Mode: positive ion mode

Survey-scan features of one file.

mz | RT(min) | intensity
701.271 | 15.00 | 1.2e2
1861.801 | 15.00 | 1.0e2
1273.526 | 15.00 | 8.6e1
690.284 | 15.00 | 8.1e1
515.368 | 15.00 | 5.4e1
696.307 | 15.00 | 4.9e1
1290.519 | 15.00 | 4.8e1
693.278 | 15.00 | 4.4e1
698.270 | 15.00 | 4.3e1
1309.556 | 15.00 | 3.7e1
1272.538 | 15.00 | 3.7e1
1271.514 | 15.00 | 3.7e1
1589.848 | 15.01 | 1.3e2
726.283 | 15.01 | 1.2e2
798.948 | 15.01 | 8.1e1
506.198 | 15.01 | 7.2e1
505.240 | 15.01 | 5.7e1
1289.536 | 15.01 | 5.4e1
692.276 | 15.01 | 5.1e1
729.179 | 15.01 | 4.8e1
743.276 | 15.01 | 4.4e1
678.300 | 15.01 | 4.2e1
605.369 | 15.01 | 4.0e1
520.372 | 15.01 | 3.3e1
531.373 | 15.02 | 1.1e2
469.276 | 15.02 | 8.7e1
717.272 | 15.02 | 7.7e1
715.269 | 15.02 | 7.5e1
905.502 | 15.02 | 7.4e1
1276.547 | 15.02 | 5.5e1
881.568 | 15.02 | 5.3e1
813.536 | 15.02 | 4.6e1
775.439 | 15.02 | 4.0e1
725.464 | 15.03 | 1.3e2
1246.543 | 15.03 | 8.0e1
487.342 | 15.03 | 7.6e1
543.373 | 15.03 | 7.1e1
893.485 | 15.03 | 6.7e1
668.259 | 15.03 | 6.4e1
1274.537 | 15.03 | 6.3e1
349.236 | 15.03 | 6.0e1
682.265 | 15.03 | 5.5e1
973.546 | 15.03 | 4.0e1
849.547 | 15.03 | 3.6e1
519.368 | 15.04 | 1.1e2
695.301 | 15.04 | 9.6e1
705.280 | 15.04 | 9.4e1
710.287 | 15.04 | 8.9e1
709.276 | 15.04 | 7.9e1
789.935 | 15.04 | 7.5e1
683.274 | 15.04 | 7.2e1
799.947 | 15.04 | 6.5e1
547.399 | 15.04 | 5.6e1
884.490 | 15.04 | 5.1e1
716.420 | 15.04 | 3.7e1
699.268 | 15.04 | 1.2e2
880.572 | 15.04 | 1.1e2
879.558 | 15.04 | 1.1e2
410.195 | 15.04 | 8.6e1
681.266 | 15.04 | 6.0e1
702.273 | 15.04 | 5.6e1
1000.614 | 15.04 | 5.1e1
1242.992 | 15.04 | 5.0e1
884.475 | 15.04 | 4.4e1
952.559 | 15.04 | 4.2e1
756.502 | 15.04 | 3.3e1
307.227 | 15.05 | 1.3e2
1401.760 | 15.05 | 1.2e2
673.282 | 15.05 | 1.0e2
894.496 | 15.05 | 6.2e1
1014.629 | 15.05 | 5.5e1
559.397 | 15.05 | 4.8e1
1289.521 | 15.05 | 4.7e1
885.985 | 15.05 | 4.3e1
742.281 | 15.06 | 7.2e1
887.406 | 15.06 | 6.3e1
727.287 | 15.06 | 6.0e1
739.304 | 15.06 | 3.8e1
716.266 | 15.06 | 3.7e1
704.269 | 15.07 | 1.4e2
866.561 | 15.07 | 7.0e1
735.271 | 15.07 | 5.8e1
858.528 | 15.07 | 5.0e1
698.259 | 15.07 | 4.2e1
520.379 | 15.07 | 4.0e1
676.282 | 15.07 | 3.5e1
807.446 | 15.07 | 3.4e1
731.251 | 15.07 | 3.3e1
790.457 | 15.08 | 1.2e2
820.487 | 15.08 | 8.4e1
790.943 | 15.08 | 8.0e1
700.271 | 15.08 | 6.1e1
418.200 | 15.08 | 5.2e1
461.323 | 15.08 | 4.7e1
413.218 | 15.08 | 4.4e1
724.442 | 15.08 | 4.0e1
1179.691 | 15.08 | 4.0e1
778.510 | 15.08 | 3.5e1
721.280 | 15.09 | 9.4e1
715.407 | 15.09 | 8.2e1
720.274 | 15.09 | 6.4e1
1384.764 | 15.09 | 5.6e1
738.283 | 15.09 | 3.9e1
667.256 | 15.09 | 3.7e1
823.544 | 15.09 | 6.2e1
985.577 | 15.09 | 3.4e1
770.475 | 15.10 | 7.8e1
143.959 | 15.10 | 6.6e1
489.349 | 15.10 | 6.6e1
619.428 | 15.10 | 6.3e1
990.546 | 15.10 | 6.2e1
894.483 | 15.10 | 5.3e1
905.488 | 15.10 | 5.0e1
674.282 | 15.10 | 3.6e1
886.484 | 15.11 | 8.7e1
864.573 | 15.11 | 6.9e1
971.603 | 15.11 | 6.4e1
877.516 | 15.11 | 6.0e1
777.478 | 15.11 | 5.0e1
935.580 | 15.11 | 4.0e1
755.504 | 15.12 | 1.3e2
863.554 | 15.12 | 8.1e1
823.530 | 15.12 | 6.9e1
677.187 | 15.12 | 6.2e1
984.590 | 15.12 | 6.1e1
513.242 | 15.12 | 4.5e1
878.542 | 15.12 | 4.4e1
679.187 | 15.12 | 3.8e1
475.314 | 15.12 | 3.4e1
559.387 | 15.12 | 3.3e1
644.259 | 15.13 | 1.0e2
503.348 | 15.13 | 9.3e1
496.241 | 15.13 | 8.7e1
565.421 | 15.13 | 7.9e1
557.389 | 15.13 | 7.3e1
273.257 | 15.13 | 6.5e1
812.421 | 15.13 | 6.2e1
710.467 | 15.13 | 5.9e1
756.501 | 15.13 | 5.4e1
623.562 | 15.13 | 4.2e1
626.291 | 15.13 | 4.0e1
567.420 | 15.13 | 3.8e1
815.448 | 15.14 | 1.2e2
869.419 | 15.14 | 7.2e1
858.425 | 15.14 | 5.6e1
886.994 | 15.14 | 5.2e1
806.526 | 15.14 | 5.1e1
949.507 | 15.14 | 3.4e1
769.505 | 15.15 | 1.3e2
691.453 | 15.15 | 1.2e2
313.272 | 15.15 | 1.1e2
657.287 | 15.15 | 1.1e2
633.419 | 15.15 | 9.3e1
754.468 | 15.15 | 8.9e1
539.371 | 15.15 | 8.8e1
869.405 | 15.15 | 8.7e1
791.950 | 15.15 | 8.0e1
871.402 | 15.15 | 7.6e1
887.477 | 15.15 | 6.6e1
477.323 | 15.15 | 6.3e1
649.403 | 15.15 | 6.2e1
821.453 | 15.15 | 6.1e1
106.909 | 15.15 | 4.5e1
872.429 | 15.15 | 4.4e1
631.399 | 15.15 | 4.3e1
499.341 | 15.15 | 4.2e1
909.494 | 15.15 | 4.2e1
647.412 | 15.15 | 3.7e1
793.446 | 15.15 | 1.3e2
709.466 | 15.15 | 1.1e2
719.409 | 15.15 | 9.6e1
814.478 | 15.15 | 8.1e1
517.359 | 15.15 | 6.2e1
852.588 | 15.15 | 5.5e1
864.553 | 15.15 | 5.4e1
813.968 | 15.15 | 3.9e1
262.255 | 15.16 | 7.5e1
643.459 | 15.16 | 6.7e1
679.372 | 15.16 | 6.3e1
184.986 | 15.16 | 5.6e1
397.171 | 15.16 | 4.8e1
903.440 | 15.16 | 4.2e1
673.430 | 15.17 | 1.0e2
852.576 | 15.17 | 7.0e1
516.383 | 15.17 | 5.4e1
642.288 | 15.17 | 4.9e1
909.476 | 15.17 | 3.3e1
658.297 | 15.18 | 6.6e1
182.962 | 15.18 | 6.4e1
990.531 | 15.18 | 6.2e1
772.499 | 15.18 | 5.7e1
433.214 | 15.18 | 4.1e1
383.260 | 15.18 | 3.7e1
650.405 | 15.18 | 3.3e1
989.543 | 15.19 | 1.1e2
243.884 | 15.19 | 1.0e2
970.610 | 15.19 | 1.0e2
673.439 | 15.19 | 8.7e1
432.218 | 15.19 | 6.8e1
115.966 | 15.20 | 1.1e2
